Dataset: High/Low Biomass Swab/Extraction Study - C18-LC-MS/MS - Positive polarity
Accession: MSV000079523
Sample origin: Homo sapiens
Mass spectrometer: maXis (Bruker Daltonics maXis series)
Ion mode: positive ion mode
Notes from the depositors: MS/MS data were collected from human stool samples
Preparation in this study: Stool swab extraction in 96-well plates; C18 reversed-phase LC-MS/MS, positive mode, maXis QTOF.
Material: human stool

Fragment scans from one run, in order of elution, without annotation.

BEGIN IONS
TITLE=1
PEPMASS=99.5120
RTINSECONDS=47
79.018 79
80.907 60
83.051 100
END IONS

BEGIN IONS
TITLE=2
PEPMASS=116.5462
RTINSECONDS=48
93.020 46
96.033 36
97.989 33
99.045 35
99.081 43
105.037 100
105.058 12
108.031 45
114.046 91
END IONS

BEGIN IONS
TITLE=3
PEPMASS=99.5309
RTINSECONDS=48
80.991 100
82.010 41
END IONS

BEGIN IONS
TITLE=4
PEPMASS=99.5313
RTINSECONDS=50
82.016 60
87.005 73
88.023 100
END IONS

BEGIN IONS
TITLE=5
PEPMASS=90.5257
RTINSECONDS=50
77.050 4
79.015 46
88.022 100
END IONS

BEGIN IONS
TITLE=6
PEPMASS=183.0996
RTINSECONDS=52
84.962 12
97.969 11
99.042 10
109.022 10
113.031 11
113.965 13
123.076 10
123.114 10
125.058 12
126.043 10
126.969 10
132.046 10
136.025 10
137.061 11
138.022 12
139.038 9
140.027 10
140.962 9
141.959 49
145.932 11
154.017 10
154.075 21
162.075 12
163.940 10
173.029 12
173.047 10
178.052 10
183.099 100
END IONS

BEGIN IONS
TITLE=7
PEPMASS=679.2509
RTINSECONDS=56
163.076 5
164.083 4
199.080 5
306.073 5
337.106 48
338.110 6
338.133 10
338.394 5
346.174 5
346.977 4
353.058 5
365.135 100
366.137 19
367.142 9
368.133 8
383.141 5
399.009 6
420.074 6
439.115 5
463.154 5
467.254 4
480.946 5
481.138 5
485.072 5
595.088 6
612.583 7
613.149 5
625.951 6
END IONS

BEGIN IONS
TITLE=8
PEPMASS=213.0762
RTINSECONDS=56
89.063 33
110.957 31
124.042 36
125.060 47
125.842 30
125.984 32
126.063 32
149.058 49
150.062 36
151.040 49
165.057 63
166.073 35
167.032 29
167.071 30
172.974 37
177.057 32
187.007 34
192.079 39
193.069 36
195.105 29
197.040 31
198.987 41
199.063 31
201.169 36
204.062 29
211.059 29
211.169 40
213.079 100
END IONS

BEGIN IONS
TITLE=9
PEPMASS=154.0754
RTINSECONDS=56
87.036 11
93.034 29
96.054 10
98.029 12
98.873 12
105.037 11
105.062 14
109.061 11
111.044 18
113.963 15
114.048 12
115.008 10
115.935 12
118.982 14
119.036 11
121.954 11
123.045 11
126.092 12
131.035 12
132.039 10
132.063 21
136.030 11
136.105 58
137.023 45
140.010 10
147.030 13
151.060 10
154.077 100
END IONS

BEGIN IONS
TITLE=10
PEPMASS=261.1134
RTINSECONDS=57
95.087 60
107.089 72
115.076 57
118.919 57
137.020 55
139.075 60
143.109 100
155.025 59
155.082 87
167.071 72
174.087 63
184.068 58
187.031 64
191.055 59
193.044 57
199.069 62
203.012 59
215.093 56
218.995 59
233.931 85
234.187 64
239.046 62
242.158 63
243.033 86
244.845 63
245.066 58
251.043 74
252.119 57
END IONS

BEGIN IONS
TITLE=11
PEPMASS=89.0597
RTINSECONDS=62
79.015 100
89.062 83
END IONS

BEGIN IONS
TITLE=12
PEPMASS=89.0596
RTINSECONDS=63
78.521 38
89.059 100
END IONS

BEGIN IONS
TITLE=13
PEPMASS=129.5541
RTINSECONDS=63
83.060 34
85.063 10
91.028 29
101.060 58
111.013 100
111.042 36
112.957 8
112.983 25
113.058 80
114.044 53
117.046 56
118.010 44
118.044 97
119.016 41
119.964 20
123.025 4
126.052 58
127.053 47
END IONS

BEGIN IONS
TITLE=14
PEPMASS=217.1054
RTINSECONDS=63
101.060 9
105.035 27
112.991 8
115.072 8
123.083 9
125.109 9
129.058 9
137.022 9
139.075 11
148.060 9
154.074 17
157.083 18
158.057 8
158.091 8
163.033 8
165.095 9
167.081 15
172.096 8
175.077 8
183.101 12
187.078 9
187.099 11
189.071 8
193.011 8
195.077 11
207.040 9
210.075 9
217.105 100
END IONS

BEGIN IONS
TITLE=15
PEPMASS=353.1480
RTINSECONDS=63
103.032 52
112.993 42
114.090 45
135.102 74
147.030 68
149.102 79
157.085 65
167.030 57
173.049 68
176.990 40
181.051 44
183.096 44
191.056 44
195.097 41
196.056 50
206.073 40
207.058 51
209.085 41
215.042 39
219.053 100
221.021 43
237.069 94
248.912 44
264.073 48
289.050 42
305.124 41
308.150 61
315.183 42
END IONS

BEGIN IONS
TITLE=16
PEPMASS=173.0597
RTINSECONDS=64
85.063 41
87.027 42
87.046 34
93.069 35
96.035 48
97.985 35
102.013 52
107.050 67
109.067 47
110.012 43
113.056 45
114.041 69
114.093 43
116.967 40
125.985 39
127.080 39
129.024 51
132.103 56
133.048 63
145.056 49
147.154 36
149.109 46
150.013 43
154.074 37
155.072 45
155.111 100
160.071 56
161.064 47
END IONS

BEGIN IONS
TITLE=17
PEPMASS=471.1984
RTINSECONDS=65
117.891 8
130.100 8
173.851 7
191.058 9
199.071 8
200.080 9
206.077 7
211.149 7
212.097 10
221.077 11
225.108 8
239.065 9
241.101 8
250.087 7
258.111 10
261.061 8
291.072 7
304.107 7
307.110 12
314.118 10
319.103 8
331.115 8
337.105 100
338.979 9
344.076 8
360.109 9
453.026 7
467.013 8
END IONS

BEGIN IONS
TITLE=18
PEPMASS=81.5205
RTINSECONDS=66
79.015 100
79.088 25
END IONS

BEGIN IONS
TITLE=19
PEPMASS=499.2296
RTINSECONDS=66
147.034 22
149.057 14
158.027 18
197.076 14
199.057 16
212.057 14
219.077 15
239.043 14
268.056 15
277.096 20
279.085 21
290.079 17
299.115 16
337.108 60
338.112 25
338.336 17
339.107 18
340.123 17
341.146 14
357.138 17
362.077 16
365.049 18
365.090 18
365.134 100
365.836 15
366.138 28
393.141 16
451.023 15
END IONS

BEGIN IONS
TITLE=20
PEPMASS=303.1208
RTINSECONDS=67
97.072 16
116.070 13
122.035 13
125.098 19
133.046 13
137.022 13
137.058 100
144.052 16
151.090 12
155.109 13
159.066 13
171.088 20
187.023 16
198.065 14
212.213 14
217.072 13
219.095 13
223.044 15
227.008 15
235.037 15
235.094 13
253.089 15
258.133 14
261.061 20
266.110 16
285.283 17
286.124 13
293.158 18
END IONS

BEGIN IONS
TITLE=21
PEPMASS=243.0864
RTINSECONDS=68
95.046 53
105.032 46
134.993 40
140.045 100
140.071 35
145.011 40
155.071 78
155.095 40
160.988 36
165.073 46
169.009 35
177.061 42
181.053 42
183.100 40
186.081 36
187.077 35
188.071 38
193.052 36
206.769 37
207.059 41
217.072 34
220.049 38
224.067 39
224.093 41
225.113 45
226.044 38
227.098 44
243.084 66
END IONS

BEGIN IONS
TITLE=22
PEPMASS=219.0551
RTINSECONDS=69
105.035 67
127.076 36
136.980 37
137.022 42
147.031 34
147.079 40
154.075 60
157.067 40
159.968 39
160.991 77
173.052 76
173.089 34
174.042 37
175.040 46
178.025 51
179.003 56
183.105 56
184.052 42
184.110 39
186.094 37
191.057 42
193.006 46
195.054 77
197.034 36
201.079 100
209.064 91
215.022 48
219.051 80
END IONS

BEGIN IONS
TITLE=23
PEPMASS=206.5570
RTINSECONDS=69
77.036 47
105.035 100
114.991 46
120.066 54
133.041 54
143.109 57
149.032 56
160.074 50
170.063 53
171.034 51
173.026 55
173.061 56
174.006 48
174.071 49
177.000 41
178.010 51
181.992 49
182.062 50
183.977 42
184.074 51
186.048 56
187.067 52
187.137 49
194.919 54
197.059 45
197.154 45
198.054 43
205.011 44
END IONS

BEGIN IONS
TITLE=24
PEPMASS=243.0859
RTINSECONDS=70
105.034 61
109.078 53
113.101 52
123.039 60
139.050 64
142.980 95
153.022 57
153.132 52
154.078 46
156.106 61
161.058 59
165.060 79
175.078 51
180.042 48
181.053 98
183.101 51
193.080 56
197.032 100
199.071 59
200.955 48
202.036 47
203.089 48
207.130 49
214.950 54
215.040 82
225.074 90
226.990 47
243.086 68
END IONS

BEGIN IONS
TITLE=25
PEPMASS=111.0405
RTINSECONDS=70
82.077 89
87.001 79
88.006 84
88.024 100
90.098 39
96.101 27
97.026 86
99.093 23
100.025 82
108.027 66
END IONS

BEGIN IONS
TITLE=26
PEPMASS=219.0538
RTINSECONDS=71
97.068 41
105.034 100
115.010 47
122.061 44
129.029 58
135.044 46
135.079 51
137.094 49
139.122 41
154.076 49
155.070 43
157.084 43
160.996 41
167.089 42
167.112 46
168.088 42
173.050 72
176.089 41
176.937 43
177.066 52
183.098 66
185.119 57
187.099 55
191.060 42
202.112 44
209.064 79
215.058 43
219.054 70
END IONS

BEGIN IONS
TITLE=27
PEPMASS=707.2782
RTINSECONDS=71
137.060 14
167.071 12
178.052 13
193.058 13
197.001 14
210.990 14
243.100 14
244.083 14
273.056 12
357.341 16
364.715 12
365.135 100
366.142 30
391.133 16
402.056 16
413.118 12
417.084 14
426.118 14
442.049 12
448.076 13
456.083 16
495.168 12
499.206 14
524.142 15
548.055 15
551.024 12
561.047 15
589.167 14
END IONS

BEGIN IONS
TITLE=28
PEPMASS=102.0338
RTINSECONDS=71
79.018 59
81.009 23
84.966 32
88.022 100
97.025 49
END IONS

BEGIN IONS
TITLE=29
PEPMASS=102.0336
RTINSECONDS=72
78.997 41
79.017 64
79.040 16
88.023 100
91.019 25
97.012 49
97.032 64
97.885 17
100.039 14
END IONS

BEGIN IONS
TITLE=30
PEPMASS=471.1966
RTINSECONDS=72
97.064 8
187.028 9
193.000 10
195.035 7
200.130 8
213.115 9
226.047 7
245.041 6
259.067 9
261.109 11
267.051 9
268.095 8
272.055 7
284.099 9
295.187 7
297.039 13
313.021 8
319.895 6
335.959 8
337.104 100
338.111 6
362.145 10
372.007 6
378.091 7
411.984 6
421.889 8
426.270 8
471.198 7
END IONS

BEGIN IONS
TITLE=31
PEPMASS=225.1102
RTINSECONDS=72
90.050 26
97.993 22
121.062 28
122.977 28
132.025 33
141.959 24
149.061 24
149.097 33
149.980 35
150.084 32
156.997 29
158.075 35
161.061 23
163.076 28
165.070 28
167.083 35
179.066 26
184.101 27
196.931 24
197.107 35
203.018 24
203.063 23
204.062 39
205.043 27
206.086 26
207.032 30
223.115 30
225.108 100
END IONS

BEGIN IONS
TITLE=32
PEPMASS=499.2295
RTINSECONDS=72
123.096 13
125.067 11
160.973 13
160.996 19
185.077 25
189.049 14
202.022 13
212.091 14
218.039 11
236.010 11
241.092 12
245.075 11
267.119 18
272.058 13
275.212 12
299.046 14
303.132 13
307.107 23
329.045 14
337.106 83
365.135 100
366.136 62
368.850 17
381.050 16
395.126 12
406.113 12
427.083 12
470.146 19
END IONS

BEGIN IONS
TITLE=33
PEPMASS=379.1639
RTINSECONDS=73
81.070 48
105.043 55
109.067 49
113.133 54
132.046 51
140.151 51
144.038 61
151.183 57
156.039 53
178.979 65
183.099 49
187.094 58
191.060 44
193.063 51
199.057 75
209.065 68
219.053 100
235.024 43
237.064 43
237.098 58
246.141 46
258.085 53
277.105 57
288.027 51
299.101 54
310.117 65
319.081 46
343.106 49
END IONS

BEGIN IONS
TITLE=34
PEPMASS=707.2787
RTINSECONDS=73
164.083 15
176.052 11
196.031 12
206.055 15
263.002 13
307.166 11
337.108 11
365.135 100
365.185 17
366.137 44
366.176 13
383.075 16
393.077 11
444.074 13
461.055 14
463.107 16
464.198 12
472.304 11
492.120 12
499.202 13
501.501 13
509.520 16
521.573 13
526.179 12
545.113 14
548.088 13
548.767 11
563.003 11
END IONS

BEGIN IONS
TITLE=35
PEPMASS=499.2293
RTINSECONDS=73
158.966 17
181.094 18
185.083 32
187.034 17
192.046 14
211.053 14
256.103 14
261.109 16
269.043 15
269.099 16
283.111 14
285.116 15
291.092 17
299.160 14
303.101 14
311.144 17
319.110 14
336.984 15
337.104 45
338.103 42
347.132 14
365.136 100
366.205 14
368.117 17
368.824 14
383.094 16
403.473 18
436.241 14
END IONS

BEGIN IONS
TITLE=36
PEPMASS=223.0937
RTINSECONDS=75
105.036 31
116.076 38
120.079 36
133.032 36
139.038 31
141.964 34
149.090 39
149.134 39
154.074 39
158.055 36
158.078 36
159.953 34
159.976 55
165.073 30
167.076 32
176.042 38
177.056 42
179.091 37
191.061 33
193.062 36
197.078 54
201.043 32
205.088 33
206.838 33
206.958 37
215.076 38
217.040 32
223.095 100
END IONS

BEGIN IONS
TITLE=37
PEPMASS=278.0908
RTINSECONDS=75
97.065 41
112.997 44
127.990 44
135.081 50
142.138 52
147.828 42
147.997 55
151.109 39
155.072 47
159.067 56
171.034 48
180.093 51
191.055 40
193.072 56
198.130 40
210.058 52
215.044 40
219.056 100
220.188 47
233.068 40
234.081 41
236.866 44
237.025 53
237.069 48
249.104 42
257.093 61
259.086 43
259.114 52
END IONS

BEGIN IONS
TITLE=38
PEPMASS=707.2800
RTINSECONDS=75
154.076 13
221.106 10
227.071 12
233.032 9
248.129 11
250.112 13
261.097 8
295.003 14
313.907 11
326.056 12
340.075 8
341.040 9
362.202 12
365.136 100
366.139 39
369.101 8
383.130 10
390.045 8
401.101 12
418.153 10
419.178 9
432.992 8
456.249 8
464.979 13
510.545 12
525.117 8
549.159 8
557.151 9
END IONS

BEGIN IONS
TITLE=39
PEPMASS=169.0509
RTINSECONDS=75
80.946 42
96.035 44
104.113 54
108.048 36
109.030 43
121.066 35
123.081 53
123.971 41
125.055 44
126.955 40
128.019 41
129.013 45
137.036 48
138.027 42
140.041 49
141.055 100
142.062 47
143.111 55
146.009 47
146.057 42
148.055 54
150.094 40
151.104 41
151.951 41
158.100 52
159.036 55
167.004 45
169.054 59
END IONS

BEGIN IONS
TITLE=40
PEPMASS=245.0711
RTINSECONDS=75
119.840 51
128.163 63
139.043 51
152.059 57
154.074 49
155.076 58
158.078 68
163.028 51
166.070 53
167.092 55
170.120 60
176.071 66
180.091 79
180.130 50
187.116 50
189.071 61
203.054 50
204.926 64
208.175 52
217.037 52
217.081 100
218.062 62
221.038 60
224.111 63
226.107 50
227.165 63
233.048 66
245.074 58
END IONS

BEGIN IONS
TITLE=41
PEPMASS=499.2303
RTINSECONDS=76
127.034 14
165.090 16
167.071 14
183.104 15
186.089 17
187.064 23
189.024 17
192.043 20
199.069 18
223.059 19
224.043 19
238.027 16
257.100 22
296.925 14
303.103 17
318.922 16
337.105 85
339.086 19
339.998 15
340.075 15
340.102 15
348.093 15
359.073 15
365.138 100
366.136 36
411.073 15
415.093 17
443.124 16
END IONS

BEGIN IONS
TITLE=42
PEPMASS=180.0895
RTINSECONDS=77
95.048 63
97.972 67
105.036 64
107.087 67
109.041 74
114.042 66
115.010 56
120.083 63
128.042 52
128.078 66
136.042 77
141.054 52
143.104 58
145.018 47
152.017 54
155.040 66
155.075 63
156.052 77
157.032 48
162.077 71
163.035 66
167.053 62
169.040 80
170.073 74
171.085 67
172.091 62
173.049 59
180.093 100
END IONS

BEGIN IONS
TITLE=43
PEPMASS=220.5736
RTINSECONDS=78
84.059 43
93.035 46
106.040 46
118.044 34
141.061 44
154.029 29
154.075 78
155.082 42
159.097 35
168.041 35
172.044 55
173.057 44
174.042 31
179.009 29
179.067 33
179.085 41
191.058 71
194.012 41
195.080 42
196.937 44
197.015 46
199.068 39
201.082 49
203.077 32
210.070 46
213.086 41
218.066 33
219.058 100
END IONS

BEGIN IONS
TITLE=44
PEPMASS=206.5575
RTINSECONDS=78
99.039 28
105.031 36
114.046 19
129.022 6
131.995 23
133.005 14
133.044 22
136.123 18
141.974 29
153.056 26
155.107 23
160.996 25
161.066 19
166.073 26
168.082 28
178.044 35
178.063 30
178.998 23
179.091 30
181.052 23
186.100 15
189.049 26
191.063 14
193.124 21
195.043 100
197.018 24
199.066 17
205.045 26
END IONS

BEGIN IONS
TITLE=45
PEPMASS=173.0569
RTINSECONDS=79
93.068 44
109.101 73
110.982 44
111.017 36
111.047 55
113.059 100
113.102 51
114.094 62
115.082 67
132.001 82
137.062 39
139.003 40
140.020 58
142.079 39
143.995 40
144.961 62
147.026 54
150.012 47
152.931 37
154.076 48
154.852 48
155.070 48
155.107 89
161.046 49
161.066 97
163.096 62
164.060 44
173.059 84
END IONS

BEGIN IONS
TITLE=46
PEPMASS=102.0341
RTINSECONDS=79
79.018 47
88.022 100
89.023 12
91.025 13
97.026 14
100.035 13
END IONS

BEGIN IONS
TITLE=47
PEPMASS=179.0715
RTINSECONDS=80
97.100 37
102.062 39
109.069 66
120.045 47
121.071 40
123.012 39
125.096 47
126.099 37
131.054 57
137.055 48
138.057 48
138.078 45
139.038 39
141.099 41
143.033 62
145.016 49
147.051 50
150.009 42
157.975 40
159.080 100
159.973 54
160.059 46
162.082 58
163.025 52
167.066 43
168.013 50
171.089 70
173.044 42
END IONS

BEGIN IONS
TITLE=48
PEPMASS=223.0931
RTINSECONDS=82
90.050 18
105.029 15
109.038 26
112.989 15
119.084 22
135.039 22
141.089 23
147.082 25
149.062 20
154.069 20
159.975 23
161.018 19
165.006 26
167.079 25
173.039 19
179.068 28
179.139 19
181.084 18
183.099 22
195.127 26
195.942 17
196.039 22
197.082 15
205.088 27
206.040 18
213.039 18
213.063 15
223.094 100
END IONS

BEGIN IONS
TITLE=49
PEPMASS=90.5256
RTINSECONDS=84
79.017 100
88.021 93
88.527 68
90.526 47
END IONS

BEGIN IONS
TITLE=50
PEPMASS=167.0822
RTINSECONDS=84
84.961 27
100.039 31
105.034 27
107.023 26
107.083 26
109.038 25
114.044 22
120.010 27
122.105 28
125.031 24
125.099 31
125.987 22
132.046 30
133.018 23
135.044 27
139.045 30
141.054 24
142.988 25
143.995 24
148.053 24
148.978 29
150.058 25
151.993 29
157.054 24
158.078 100
162.004 26
164.050 29
167.079 64
END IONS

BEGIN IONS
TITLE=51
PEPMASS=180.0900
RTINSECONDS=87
91.034 56
95.083 40
95.967 29
105.072 43
115.006 32
118.044 82
120.076 35
121.103 30
123.039 41
125.056 56
125.098 36
127.050 41
131.001 34
141.023 31
143.109 38
150.046 36
150.089 36
157.049 34
158.981 30
159.082 33
160.056 29
162.084 77
163.948 38
169.920 30
170.055 41
171.085 76
173.042 28
180.091 100
END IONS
